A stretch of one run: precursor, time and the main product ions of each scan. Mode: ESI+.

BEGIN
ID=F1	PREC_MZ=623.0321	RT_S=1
ProductMz INTENSITY
-------------------
 393.9693        21
 413.9760        14
 415.9721        12
 455.9861        17
 475.9923        25
 477.9886        39
 540.0058        95
 541.0105        11
 558.0161        32
 623.0328       100
END

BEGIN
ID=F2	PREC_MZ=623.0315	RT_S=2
ProductMz INTENSITY
-------------------
 393.9695        27
 413.9759        17
 415.9737        17
 455.9879        20
 475.9927        23
 477.9897        40
 540.0057       100
 541.0074        13
 558.0159        36
 623.0326       100
END

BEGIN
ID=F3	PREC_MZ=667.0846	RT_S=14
ProductMz INTENSITY
-------------------
 225.0378         1
 393.9685         3
 413.9766         2
 415.9660         1
 477.9897         2
 540.0073        11
 558.0129         2
 622.0264       100
 623.0366        12
 624.0290         3
END

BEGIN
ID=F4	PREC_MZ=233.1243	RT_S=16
ProductMz INTENSITY
-------------------
 152.9035         6
 158.9369         7
 166.9429        21
 176.9335         7
 184.9536        43
 186.9735         6
 194.9299         9
 202.9659       100
 204.9478         7
 212.9435        15
END

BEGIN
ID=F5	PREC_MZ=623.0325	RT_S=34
ProductMz INTENSITY
-------------------
 393.9697        18
 413.9753        14
 415.9723        15
 455.9869        17
 475.9942        19
 477.9884        38
 540.0062        93
 541.0073        11
 558.0146        32
 623.0323       100
END

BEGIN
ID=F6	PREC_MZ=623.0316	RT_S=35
ProductMz INTENSITY
-------------------
 393.9704        21
 413.9744        15
 415.9706        13
 455.9857        21
 475.9918        23
 477.9885        37
 540.0058        97
 541.0081        12
 558.0176        31
 623.0327       100
END

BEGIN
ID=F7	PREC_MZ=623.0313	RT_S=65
ProductMz INTENSITY
-------------------
 393.9696        22
 413.9781        14
 415.9712        14
 455.9858        21
 475.9922        21
 477.9874        39
 540.0060       100
 541.0084        13
 558.0170        30
 623.0325        99
END

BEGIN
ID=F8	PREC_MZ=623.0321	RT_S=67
ProductMz INTENSITY
-------------------
 393.9688        19
 413.9768        13
 415.9745        13
 455.9863        20
 475.9935        20
 477.9885        35
 540.0065        93
 541.0070        12
 558.0172        26
 623.0317       100
END

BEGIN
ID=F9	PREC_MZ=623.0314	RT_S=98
ProductMz INTENSITY
-------------------
 393.9696        18
 413.9775        12
 415.9717        14
 455.9874        16
 475.9920        18
 477.9883        37
 540.0064        94
 541.0087        12
 558.0150        30
 623.0317       100
END

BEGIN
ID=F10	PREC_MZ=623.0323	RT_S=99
ProductMz INTENSITY
-------------------
 393.9704        19
 413.9765        14
 415.9713        12
 455.9880        20
 475.9946        22
 477.9898        44
 540.0058        94
 541.0125        13
 558.0168        36
 623.0327       100
END

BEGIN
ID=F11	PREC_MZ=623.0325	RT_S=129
ProductMz INTENSITY
-------------------
 331.9507        12
 393.9712        24
 413.9769        14
 415.9706        15
 455.9855        19
 475.9933        23
 477.9891        36
 540.0056       100
 558.0154        33
 623.0311        92
END

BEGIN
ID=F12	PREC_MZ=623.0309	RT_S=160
ProductMz INTENSITY
-------------------
 331.9524        14
 393.9704        21
 413.9754        14
 415.9715        14
 455.9854        21
 475.9934        19
 477.9881        38
 540.0058        97
 558.0176        28
 623.0314       100
END

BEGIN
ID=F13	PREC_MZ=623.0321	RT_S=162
ProductMz INTENSITY
-------------------
 393.9676        22
 413.9743        14
 415.9701        16
 455.9875        23
 475.9940        24
 477.9884        41
 540.0061       100
 541.0074        14
 558.0159        33
 623.0325       100
END

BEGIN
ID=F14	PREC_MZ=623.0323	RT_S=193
ProductMz INTENSITY
-------------------
 393.9688        20
 413.9764        13
 415.9710        12
 455.9881        19
 475.9923        23
 477.9891        34
 540.0063       100
 541.0095        12
 558.0166        30
 623.0322        96
END

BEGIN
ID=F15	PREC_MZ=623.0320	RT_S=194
ProductMz INTENSITY
-------------------
 331.9526        12
 393.9703        21
 413.9751        14
 415.9734        11
 455.9876        19
 475.9931        25
 477.9880        36
 540.0057       100
 558.0168        33
 623.0332        95
END

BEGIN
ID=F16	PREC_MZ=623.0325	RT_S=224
ProductMz INTENSITY
-------------------
 393.9706        21
 413.9758        12
 415.9723        15
 455.9866        19
 475.9937        19
 477.9883        39
 540.0062       100
 541.0096        13
 558.0165        30
 623.0308        95
END

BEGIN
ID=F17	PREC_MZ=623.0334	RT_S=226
ProductMz INTENSITY
-------------------
 393.9677        16
 413.9757        11
 415.9724        11
 455.9877        17
 475.9936        20
 477.9891        38
 540.0058        93
 541.0112        12
 558.0168        31
 623.0321       100
END

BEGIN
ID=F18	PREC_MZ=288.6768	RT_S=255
ProductMz INTENSITY
-------------------
 110.0691        82
 116.0687        24
 178.1324        34
 206.1260        12
 223.1531       100
 224.1557        13
 251.1507        67
 252.1568         7
 257.0020         7
 263.0306         8
END

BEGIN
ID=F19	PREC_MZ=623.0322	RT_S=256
ProductMz INTENSITY
-------------------
 393.9713        21
 413.9763        12
 415.9723        15
 455.9878        18
 475.9944        22
 477.9879        38
 540.0055       100
 541.0096        12
 558.0167        33
 623.0311        92
END

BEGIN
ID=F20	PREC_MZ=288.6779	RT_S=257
ProductMz INTENSITY
-------------------
 110.0690        46
 116.0693        38
 138.0621        14
 178.1337        27
 179.1370         6
 206.1250        11
 223.1548       100
 224.1624         8
 251.1518        32
 252.1509        10
END

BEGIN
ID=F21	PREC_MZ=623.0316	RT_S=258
ProductMz INTENSITY
-------------------
 331.9547        11
 393.9705        23
 413.9752        13
 415.9713        17
 455.9871        19
 475.9945        20
 477.9902        41
 540.0062       100
 558.0170        34
 623.0324        97
END

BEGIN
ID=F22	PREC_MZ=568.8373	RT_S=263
ProductMz INTENSITY
-------------------
 129.1025         6
 198.1253         6
 213.0852        28
 226.1155        17
 230.1129       100
 231.1163        13
 329.1813         5
 339.2020        14
 468.2450        16
 469.2521         9
END

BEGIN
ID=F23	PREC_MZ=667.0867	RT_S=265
ProductMz INTENSITY
-------------------
 102.0546         5
 229.1539         6
 244.1219         8
 269.0999         4
 341.1798        18
 361.9392         5
 540.0093         5
 597.2757         5
 622.0303       100
 623.0298        20
END

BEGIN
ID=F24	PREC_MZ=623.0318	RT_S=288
ProductMz INTENSITY
-------------------
 331.9516        11
 393.9687        22
 415.9714        16
 455.9867        20
 475.9940        22
 477.9897        44
 540.0062       100
 541.0088        13
 558.0155        35
 623.0328        94
END

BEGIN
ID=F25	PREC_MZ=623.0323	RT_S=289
ProductMz INTENSITY
-------------------
 393.9706        23
 413.9763        16
 415.9713        13
 455.9867        21
 475.9920        25
 477.9888        39
 540.0062       100
 541.0099        13
 558.0171        34
 623.0311        87
END

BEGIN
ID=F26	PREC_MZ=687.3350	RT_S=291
ProductMz INTENSITY
-------------------
 189.0835         8
 212.1006        25
 217.0792        23
 229.1527       100
 230.1581        13
 288.1162        13
 440.2526        18
 441.2471        10
 534.2137        11
 535.2241         8
END

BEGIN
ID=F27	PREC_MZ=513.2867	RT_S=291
ProductMz INTENSITY
-------------------
 120.0772        11
 171.1468        19
 199.1423        14
 209.0911         9
 227.1054         9
 245.1130       100
 342.1794        33
 427.2698        16
 455.2646        22
 486.2628         9
END

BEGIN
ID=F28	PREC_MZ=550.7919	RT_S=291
ProductMz INTENSITY
-------------------
 136.0723        11
 155.0807        20
 183.1459        19
 213.0871        14
 230.1113       100
 235.1449        13
 252.1322        14
 337.2216        34
 360.1926        10
 365.2128        25
END

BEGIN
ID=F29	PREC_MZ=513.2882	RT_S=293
ProductMz INTENSITY
-------------------
 171.1470        28
 195.1077        18
 245.1141       100
 246.1200        19
 283.1276        17
 342.1764        74
 358.2104        16
 427.2607        20
 455.2644        36
 472.2930        21
END

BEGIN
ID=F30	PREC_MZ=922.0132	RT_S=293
ProductMz INTENSITY
-------------------
 126.0527         6
 138.0510         4
 197.0400         6
 204.0854         6
 229.1520         6
 230.1132         4
 274.0912        19
 292.0975         4
 789.9881         5
 922.0117       100
END

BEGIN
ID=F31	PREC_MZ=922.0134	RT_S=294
ProductMz INTENSITY
-------------------
 120.0832         6
 173.1220         5
 186.1211         5
 229.1510         5
 230.1196         6
 274.0898        13
 292.0941         8
 440.2571         5
 556.1961         6
 922.0082       100
END

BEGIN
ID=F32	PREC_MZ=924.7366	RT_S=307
ProductMz INTENSITY
-------------------
 204.0820         7
 274.0929        24
 275.0893         8
 292.0971         7
 301.0717       100
 302.0757        26
 303.0613         7
 440.2456         7
 922.0139        57
 923.0207        18
END

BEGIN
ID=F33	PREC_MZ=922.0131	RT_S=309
ProductMz INTENSITY
-------------------
 204.0845        11
 229.1542        17
 232.0801         5
 244.1245         7
 274.0903        27
 292.1051        13
 301.0702        68
 302.0704         9
 495.1893         5
 922.0120       100
END

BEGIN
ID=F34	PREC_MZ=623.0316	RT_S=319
ProductMz INTENSITY
-------------------
 331.9525        14
 393.9701        26
 415.9726        13
 455.9876        21
 475.9918        21
 477.9883        40
 540.0063       100
 541.0110        14
 558.0161        33
 623.0310        99
END

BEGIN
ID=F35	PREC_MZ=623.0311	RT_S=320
ProductMz INTENSITY
-------------------
 393.9690        25
 413.9761        17
 415.9727        15
 455.9885        20
 475.9938        26
 477.9893        42
 540.0066        97
 541.0061        13
 558.0160        37
 623.0323       100
END

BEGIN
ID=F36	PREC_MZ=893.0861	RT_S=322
ProductMz INTENSITY
-------------------
 167.0304        11
 186.0749        16
 204.0840        37
 230.1114        46
 231.1180        13
 256.0832        12
 274.0911       100
 275.0946        19
 292.1009        30
 344.1827        20
END

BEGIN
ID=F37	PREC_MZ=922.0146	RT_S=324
ProductMz INTENSITY
-------------------
 168.0637        10
 197.0417        10
 204.0860        14
 212.0978        10
 229.1524        25
 230.1083        14
 274.0870        36
 275.0922         9
 292.1027        26
 922.0119       100
END

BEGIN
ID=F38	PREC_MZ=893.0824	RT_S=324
ProductMz INTENSITY
-------------------
 186.0749        13
 204.0856        35
 230.1127        64
 232.0777        12
 256.0774        10
 274.0898       100
 275.0970        13
 292.1022        38
 344.1779        29
 366.1344        13
END

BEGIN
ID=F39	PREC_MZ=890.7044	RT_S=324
ProductMz INTENSITY
-------------------
 167.0306        13
 186.0746        14
 204.0847        31
 230.1140        40
 232.0807        12
 274.0899       100
 275.0957        10
 292.0998        25
 344.1797        34
 583.3256         9
END

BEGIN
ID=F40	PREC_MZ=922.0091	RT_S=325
ProductMz INTENSITY
-------------------
 144.0661         5
 155.0854         5
 186.0715         5
 204.0855        16
 212.1042         8
 229.1496        15
 274.0921        26
 292.1035        12
 440.2539         5
 922.0070       100
END

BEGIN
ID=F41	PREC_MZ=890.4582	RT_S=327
ProductMz INTENSITY
-------------------
 186.0731        12
 196.0587        11
 204.0863        17
 230.1143        48
 244.1292        10
 256.0794        16
 274.0911       100
 275.0933        12
 292.1035        32
 344.1793        17
END

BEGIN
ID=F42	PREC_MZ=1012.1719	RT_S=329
ProductMz INTENSITY
-------------------
 186.0731        14
 204.0848        28
 245.1127        93
 274.0910       100
 275.0980        24
 292.1027        48
 366.1456        13
 496.1863        18
 583.3235        17
 584.3392        15
END

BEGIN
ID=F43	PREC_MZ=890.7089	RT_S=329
ProductMz INTENSITY
-------------------
 167.0317        17
 186.0757        21
 204.0851        49
 230.1118        68
 274.0900       100
 275.0952        18
 292.1042        41
 344.1792        13
 495.1781        13
 594.3297        14
END

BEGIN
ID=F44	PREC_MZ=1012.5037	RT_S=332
ProductMz INTENSITY
-------------------
 186.0745        17
 204.0857        23
 245.1122       100
 274.0914        77
 275.0884        22
 292.1022        61
 293.0956        17
 583.3193        21
 827.4296        24
 828.4323        11
END

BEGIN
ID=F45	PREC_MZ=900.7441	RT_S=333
ProductMz INTENSITY
-------------------
 204.0836        32
 227.0987        10
 230.1140        31
 245.1249        11
 274.0909       100
 275.0901        13
 292.1007        30
 293.1039        19
 344.1801        18
 495.1756        15
END

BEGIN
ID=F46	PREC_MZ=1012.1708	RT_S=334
ProductMz INTENSITY
-------------------
 204.0855        28
 245.1111        93
 274.0917       100
 275.0979        13
 292.1014        39
 455.2646        11
 495.1843        13
 583.3193        14
 657.2453        13
 827.4263        18
END

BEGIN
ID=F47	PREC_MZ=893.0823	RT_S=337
ProductMz INTENSITY
-------------------
 167.0332         7
 186.0744        12
 204.0852        38
 230.1120        63
 274.0908       100
 275.0934         9
 292.1019        33
 365.2206         9
 594.3238        12
 838.4577         7
END

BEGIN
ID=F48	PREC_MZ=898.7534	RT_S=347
ProductMz INTENSITY
-------------------
 186.0738        23
 204.0867        53
 215.0533        12
 229.1543        15
 230.1120        36
 274.0916       100
 275.1028        13
 292.1044        45
 293.1023        12
 344.1827        14
END

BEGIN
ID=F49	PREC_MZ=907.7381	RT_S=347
ProductMz INTENSITY
-------------------
 186.0747        24
 186.1211        12
 204.0873        24
 215.1389        10
 230.1120        23
 256.0807        22
 274.0908       100
 275.0911        15
 292.1006        26
 314.0812        11
END

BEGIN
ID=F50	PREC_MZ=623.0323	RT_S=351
ProductMz INTENSITY
-------------------
 331.9521        11
 393.9694        25
 413.9760        16
 415.9708        13
 455.9863        21
 475.9911        23
 477.9906        36
 540.0058       100
 558.0145        34
 623.0331        87
END

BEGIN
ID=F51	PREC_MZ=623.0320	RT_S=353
ProductMz INTENSITY
-------------------
 393.9689        23
 413.9765        18
 415.9732        14
 455.9870        23
 475.9929        21
 477.9888        37
 540.0054       100
 541.0081        13
 558.0151        32
 623.0324        94
END

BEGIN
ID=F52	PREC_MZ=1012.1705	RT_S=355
ProductMz INTENSITY
-------------------
 167.0324        12
 204.0843        48
 245.1104        96
 246.1176        17
 274.0925       100
 292.1010        50
 293.1050        12
 495.1824        12
 583.3265        24
 827.4270        19
END

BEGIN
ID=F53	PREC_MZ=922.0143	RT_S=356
ProductMz INTENSITY
-------------------
 138.0532         8
 204.0860        15
 213.0891         8
 214.0616         8
 245.1120        10
 274.0905        50
 292.1019        10
 314.0841         9
 440.2512        11
 922.0093       100
END

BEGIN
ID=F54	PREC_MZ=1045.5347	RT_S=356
ProductMz INTENSITY
-------------------
 186.0774        18
 204.0868        33
 232.0800        10
 274.0912       100
 275.0997        25
 292.1024        47
 293.1049        15
 344.1803        66
 345.1860        16
 657.2326        10
END

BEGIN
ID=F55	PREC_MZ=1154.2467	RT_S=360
ProductMz INTENSITY
-------------------
 204.0862        51
 245.1129       100
 274.0909        54
 275.0935        20
 292.1035        34
 495.1906        18
 583.3245        22
 653.3651        22
 657.2480        16
 827.4341        27
END

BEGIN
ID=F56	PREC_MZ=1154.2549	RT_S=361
ProductMz INTENSITY
-------------------
 204.0869        40
 245.1138       100
 246.1129        18
 274.0920        59
 292.1005        49
 366.1380        21
 495.1799        21
 583.3286        17
 653.3620        25
 828.4205        14
END

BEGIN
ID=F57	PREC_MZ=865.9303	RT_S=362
ProductMz INTENSITY
-------------------
 167.0324        12
 179.0335        12
 186.0754        20
 197.0466        14
 204.0848        29
 245.1109        73
 274.0915       100
 292.1003        35
 344.1779        13
 583.3311        16
END

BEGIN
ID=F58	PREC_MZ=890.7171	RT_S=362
ProductMz INTENSITY
-------------------
 186.0743        21
 197.0445        11
 204.0861        22
 230.1130        34
 274.0922       100
 275.0953        16
 292.1011        33
 344.1824        28
 583.3187         9
 653.3688        11
END

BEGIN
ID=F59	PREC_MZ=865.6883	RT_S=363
ProductMz INTENSITY
-------------------
 167.0293        15
 204.0834        45
 245.1122       100
 246.1093        14
 256.0813        12
 274.0911        97
 275.0950        15
 292.1009        27
 583.3194        30
 653.3569        16
END

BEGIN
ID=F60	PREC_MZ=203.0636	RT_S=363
ProductMz INTENSITY
-------------------
 119.0412         4
 125.9611         5
 129.0688         4
 132.0778         4
 149.9883         3
 155.9550         4
 164.0370         5
 169.0733         7
 188.0376        12
 203.0619       100
END

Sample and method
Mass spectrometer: maXis
Study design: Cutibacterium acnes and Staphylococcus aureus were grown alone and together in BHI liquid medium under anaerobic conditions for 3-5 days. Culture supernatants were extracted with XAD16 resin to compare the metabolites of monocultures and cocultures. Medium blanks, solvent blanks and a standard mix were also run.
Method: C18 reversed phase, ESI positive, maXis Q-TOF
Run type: blank
Study: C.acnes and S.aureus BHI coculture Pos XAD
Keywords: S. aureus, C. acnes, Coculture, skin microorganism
